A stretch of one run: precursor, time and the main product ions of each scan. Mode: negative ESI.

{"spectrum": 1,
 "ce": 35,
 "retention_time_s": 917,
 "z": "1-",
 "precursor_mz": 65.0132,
 "m_z": [64.0055,64.9690,65.0133],
 "I": [32,11,999]}

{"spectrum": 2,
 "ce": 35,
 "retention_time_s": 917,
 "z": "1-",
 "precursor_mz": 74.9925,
 "m_z": [74.9926],
 "I": [999]}

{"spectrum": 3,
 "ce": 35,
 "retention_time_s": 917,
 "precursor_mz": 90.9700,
 "m_z": [50.0024,64.0049,72.0811,74.9895,90.9701],
 "I": [41,7,7,93,999]}

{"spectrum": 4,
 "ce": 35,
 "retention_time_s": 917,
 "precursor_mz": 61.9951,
 "m_z": [60.9919,61.9872,61.9952],
 "I": [6,999,289]}

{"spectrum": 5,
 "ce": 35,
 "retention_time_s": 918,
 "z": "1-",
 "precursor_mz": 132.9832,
 "m_z": [65.0133,74.9925,91.0290,93.0001,106.0400,132.9832],
 "I": [13,89,17,35,17,999]}

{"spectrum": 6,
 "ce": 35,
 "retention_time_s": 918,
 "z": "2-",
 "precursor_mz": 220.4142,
 "m_z": [52.1336,53.1816,56.3672,59.7596,67.7686,74.9926,75.4428,103.5341,106.9345,134.5091,137.4318,138.9369,143.2355,205.1228,207.9480,216.9398,221.9781,221.9894,233.9343,286.4271],
 "I": [141,128,150,134,134,999,192,166,134,174,159,146,159,176,226,164,177,319,375,164]}

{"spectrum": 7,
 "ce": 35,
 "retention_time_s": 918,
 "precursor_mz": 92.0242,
 "m_z": [50.0024,65.0133,92.0241],
 "I": [76,999,703]}

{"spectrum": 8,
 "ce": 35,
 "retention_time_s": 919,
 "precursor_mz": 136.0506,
 "m_z": [61.9872,63.0312,63.9127,65.0133,67.0289,95.0240,96.0317,106.0398,109.0395,118.0400,136.0505],
 "I": [189,189,199,309,311,217,412,555,310,279,999]}

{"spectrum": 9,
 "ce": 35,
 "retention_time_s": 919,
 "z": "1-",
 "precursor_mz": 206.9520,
 "m_z": [74.9925,132.9834,206.9519],
 "I": [15,64,999]}

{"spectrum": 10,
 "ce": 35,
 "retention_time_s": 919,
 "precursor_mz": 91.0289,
 "m_z": [50.0024,73.0315,74.9895,79.9393,91.0289],
 "I": [252,45,585,39,999]}

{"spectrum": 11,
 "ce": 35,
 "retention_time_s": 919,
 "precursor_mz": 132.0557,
 "m_z": [50.0024,58.0286,64.0181,65.0133,67.0289,74.9927,81.0445,91.0289,93.0002,105.0446,132.0557],
 "I": [47,52,70,143,753,197,257,999,90,349,878]}

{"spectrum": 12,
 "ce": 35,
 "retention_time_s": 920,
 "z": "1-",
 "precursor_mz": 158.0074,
 "m_z": [65.0133,74.9925,75.9934,78.9176,80.9679,81.9756,92.0493,106.0398,118.9410,131.0353,131.0435,134.9807,158.0074],
 "I": [39,54,33,49,54,59,706,32,31,82,30,203,999]}

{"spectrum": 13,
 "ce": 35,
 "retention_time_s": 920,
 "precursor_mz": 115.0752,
 "m_z": [71.0127,71.0491,73.0395,74.9926,107.1183,115.0753],
 "I": [98,165,112,356,42,999]}

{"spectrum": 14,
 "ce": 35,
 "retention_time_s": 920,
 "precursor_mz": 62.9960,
 "m_z": [62.9961],
 "I": [999]}

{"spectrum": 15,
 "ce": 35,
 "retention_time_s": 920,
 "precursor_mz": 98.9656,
 "m_z": [81.9519],
 "I": [999]}

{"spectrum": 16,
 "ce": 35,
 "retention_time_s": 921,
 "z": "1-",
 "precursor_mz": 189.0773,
 "m_z": [74.9926,76.9900,87.0077,90.9701,108.0556,111.0075,132.9833,134.9808,149.0460,150.9584,164.9386,172.9638],
 "I": [89,53,46,370,78,82,256,75,44,290,999,88]}

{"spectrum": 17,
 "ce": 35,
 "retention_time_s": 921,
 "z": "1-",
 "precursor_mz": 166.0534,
 "m_z": [74.9927,79.9561,80.9638,124.0505,150.0085,166.0536],
 "I": [23,501,38,25,21,999]}

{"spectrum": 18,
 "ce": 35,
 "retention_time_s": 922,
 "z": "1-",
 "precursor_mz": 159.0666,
 "m_z": [61.9089,61.9871,65.0133,74.9926,75.9934,76.9901,78.9177,90.0086,90.9701,91.0288,93.0526,103.9436,105.0441,106.0399,110.0861,115.0752,118.0399,118.9410,119.0478,132.0557,132.9832,133.0399,135.9817,136.9516,140.9644,159.0668],
 "I": [41,49,514,675,55,135,999,79,52,90,171,42,77,675,40,74,273,482,176,506,133,44,94,55,63,693]}

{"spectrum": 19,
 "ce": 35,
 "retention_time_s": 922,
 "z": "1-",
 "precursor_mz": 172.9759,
 "m_z": [65.0133,74.9926,90.9701,91.0288,132.0557,132.9833,133.9841,146.0350,154.9464,154.9589,172.9761],
 "I": [61,543,170,51,82,999,46,65,101,83,901]}

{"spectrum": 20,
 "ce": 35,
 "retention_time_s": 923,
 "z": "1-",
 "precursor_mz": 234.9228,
 "m_z": [61.9797,74.9925,116.1527,128.9670,136.9390,173.1922,177.0913,194.9300,194.9693,207.1387,208.9495,217.0861,218.0946,220.0974,220.1467,234.9229],
 "I": [35,56,28,39,312,31,299,638,43,31,32,46,170,62,55,999]}

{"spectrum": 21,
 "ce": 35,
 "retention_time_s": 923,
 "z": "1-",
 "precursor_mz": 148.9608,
 "m_z": [74.9926,106.0399,148.9609],
 "I": [571,29,999]}

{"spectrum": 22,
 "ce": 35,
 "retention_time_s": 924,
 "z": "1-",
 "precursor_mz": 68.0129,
 "m_z": [50.0024,65.9973,68.0130],
 "I": [417,33,999]}

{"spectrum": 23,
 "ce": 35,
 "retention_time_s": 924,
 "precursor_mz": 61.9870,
 "m_z": [60.9919,61.9871,61.9952],
 "I": [5,999,293]}

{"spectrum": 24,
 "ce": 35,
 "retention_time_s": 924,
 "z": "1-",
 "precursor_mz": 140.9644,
 "m_z": [63.9612,74.9926],
 "I": [48,999]}

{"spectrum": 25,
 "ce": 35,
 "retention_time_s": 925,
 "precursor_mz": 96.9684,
 "m_z": [78.9579,78.9656,79.9561],
 "I": [135,213,999]}

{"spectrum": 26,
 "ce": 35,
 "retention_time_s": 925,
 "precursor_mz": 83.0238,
 "m_z": [65.0133,83.0239],
 "I": [14,999]}

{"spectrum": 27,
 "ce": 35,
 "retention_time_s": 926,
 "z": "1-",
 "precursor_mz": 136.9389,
 "m_z": [78.9577,79.9561,136.9390],
 "I": [7,7,999]}

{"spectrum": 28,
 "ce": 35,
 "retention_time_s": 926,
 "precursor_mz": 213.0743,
 "m_z": [63.9612,64.9690,65.9684,92.0493,93.0527,136.0428,137.0463,141.0005,142.0041,146.0966,147.0998,148.1122,149.1155,156.0114,157.0152,213.0779],
 "I": [102,216,15,28,34,28,17,40,51,11,77,16,117,14,20,999]}

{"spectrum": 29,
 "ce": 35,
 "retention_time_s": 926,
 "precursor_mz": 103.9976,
 "m_z": [52.0244,60.0079,63.9808,83.0634],
 "I": [135,999,134,151]}

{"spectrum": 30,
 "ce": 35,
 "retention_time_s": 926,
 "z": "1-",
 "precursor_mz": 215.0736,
 "m_z": [65.9570,66.9648,74.9926,92.0493,93.0526,132.9834,138.0386,139.0417,142.9962,143.9999,144.0079,147.0998,148.9609,149.1155,158.0077,159.0108,174.9401,188.9534,192.9512,215.0736],
 "I": [117,242,20,28,39,19,26,27,31,47,49,81,138,137,12,19,37,14,23,999]}

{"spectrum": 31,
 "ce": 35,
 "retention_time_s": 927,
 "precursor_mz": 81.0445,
 "m_z": [64.0181,65.0133,81.0446],
 "I": [37,189,999]}

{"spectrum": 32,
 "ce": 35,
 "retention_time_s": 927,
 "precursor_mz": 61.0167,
 "m_z": [60.9919],
 "I": [999]}

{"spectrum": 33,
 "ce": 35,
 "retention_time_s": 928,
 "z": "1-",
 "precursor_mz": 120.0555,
 "m_z": [54.9326,61.9871,63.9096,65.0133,79.0289,86.9365,89.8704,93.0084,93.0446,94.9918,105.0320,120.0556],
 "I": [14,32,14,43,49,16,13,23,17,21,21,999]}

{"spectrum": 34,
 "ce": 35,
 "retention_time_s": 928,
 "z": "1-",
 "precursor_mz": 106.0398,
 "m_z": [61.9361,64.0180,65.0133,79.0289,106.0398],
 "I": [7,109,135,6,999]}

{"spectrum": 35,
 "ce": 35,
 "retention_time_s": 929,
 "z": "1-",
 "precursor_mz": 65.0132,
 "m_z": [64.0055,64.9691,65.0133],
 "I": [17,7,999]}

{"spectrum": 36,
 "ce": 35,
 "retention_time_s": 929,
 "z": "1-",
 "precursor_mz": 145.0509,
 "m_z": [61.0638,64.9039,65.0133,69.1013,77.0133,78.8756,100.9248,101.0596,118.0399,145.0510],
 "I": [53,46,75,47,122,52,126,71,999,411]}

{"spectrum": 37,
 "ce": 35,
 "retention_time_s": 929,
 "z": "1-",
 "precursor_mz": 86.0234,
 "m_z": [51.1188,56.6355,58.7701,62.3301,63.3735,63.5706,63.7472,66.4326,67.7943,69.2361,70.9285,82.3484,86.0235],
 "I": [77,76,76,81,76,74,83,78,72,80,98,93,999]}

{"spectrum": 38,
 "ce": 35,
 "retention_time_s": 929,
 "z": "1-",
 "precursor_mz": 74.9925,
 "m_z": [74.9926],
 "I": [999]}

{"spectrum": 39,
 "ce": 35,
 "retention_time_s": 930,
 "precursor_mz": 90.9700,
 "m_z": [50.0024,74.9896,87.9951,90.9701],
 "I": [54,110,7,999]}

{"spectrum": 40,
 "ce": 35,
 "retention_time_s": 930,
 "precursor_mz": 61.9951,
 "m_z": [60.9919,61.9872,61.9952],
 "I": [6,999,286]}

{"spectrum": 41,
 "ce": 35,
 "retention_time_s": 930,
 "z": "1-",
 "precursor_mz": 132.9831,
 "m_z": [65.0133,67.0289,74.9926,82.0398,91.0290,92.0240,92.0322,93.0001,106.0399,132.9833],
 "I": [21,6,82,9,22,8,7,31,25,999]}

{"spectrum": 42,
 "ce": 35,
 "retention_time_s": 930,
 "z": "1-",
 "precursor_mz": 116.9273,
 "m_z": [59.0126,73.0283,90.0086,99.9246,116.9274],
 "I": [10,66,71,180,999]}

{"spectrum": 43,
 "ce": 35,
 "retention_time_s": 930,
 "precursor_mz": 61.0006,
 "m_z": [60.9919],
 "I": [999]}

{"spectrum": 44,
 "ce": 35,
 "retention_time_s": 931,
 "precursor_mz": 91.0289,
 "m_z": [50.0024,59.9661,64.0181,74.9895,91.0289],
 "I": [256,26,59,400,999]}

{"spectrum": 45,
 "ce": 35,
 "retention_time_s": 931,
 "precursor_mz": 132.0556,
 "m_z": [58.0286,64.0180,65.0133,67.0289,74.9926,81.0446,91.0289,105.0446,132.0556],
 "I": [62,52,152,713,196,241,999,310,865]}

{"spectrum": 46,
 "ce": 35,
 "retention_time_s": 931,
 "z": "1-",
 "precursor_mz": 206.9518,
 "m_z": [74.9925,132.9832,206.9518],
 "I": [13,67,999]}

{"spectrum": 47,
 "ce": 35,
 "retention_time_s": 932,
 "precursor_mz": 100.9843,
 "m_z": [56.9945,58.0286,60.9918,73.9568,74.9926,79.9530],
 "I": [349,508,148,106,999,112]}

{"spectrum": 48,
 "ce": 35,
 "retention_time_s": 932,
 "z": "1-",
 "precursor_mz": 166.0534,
 "m_z": [79.9561,80.9639,81.0447,82.0398,97.0395,124.0504,166.0536],
 "I": [491,31,26,33,27,59,999]}

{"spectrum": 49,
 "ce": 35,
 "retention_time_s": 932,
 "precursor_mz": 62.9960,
 "m_z": [60.9919,62.9961],
 "I": [6,999]}

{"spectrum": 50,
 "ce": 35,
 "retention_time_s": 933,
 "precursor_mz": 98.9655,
 "m_z": [81.9520,98.9629],
 "I": [192,999]}

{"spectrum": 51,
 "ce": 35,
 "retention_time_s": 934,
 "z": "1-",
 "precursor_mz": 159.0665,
 "m_z": [65.0132,74.9925,76.9900,78.9176,82.9515,85.0283,90.0086,90.9702,91.0289,93.0525,106.0398,113.0954,115.0751,116.0239,118.0398,118.9408,119.0475,123.8657,124.9858,132.0556,132.9830,135.9815,140.9645,159.0665],
 "I": [321,961,197,999,41,46,59,73,85,195,539,41,73,42,155,246,127,40,42,341,107,162,56,503]}

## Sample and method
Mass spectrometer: Q Exactive
Sample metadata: latitude and longitude as deposited: 48.15 N, 123.01 W; setting: Puget Sound seawater, 8 m depth, summer; treatment: 13C7,15N-labelled homarine; time: 12 hours; material: marine particulate matter on filter; method: HILIC negative mode DDA; dose: 90 nM
Study: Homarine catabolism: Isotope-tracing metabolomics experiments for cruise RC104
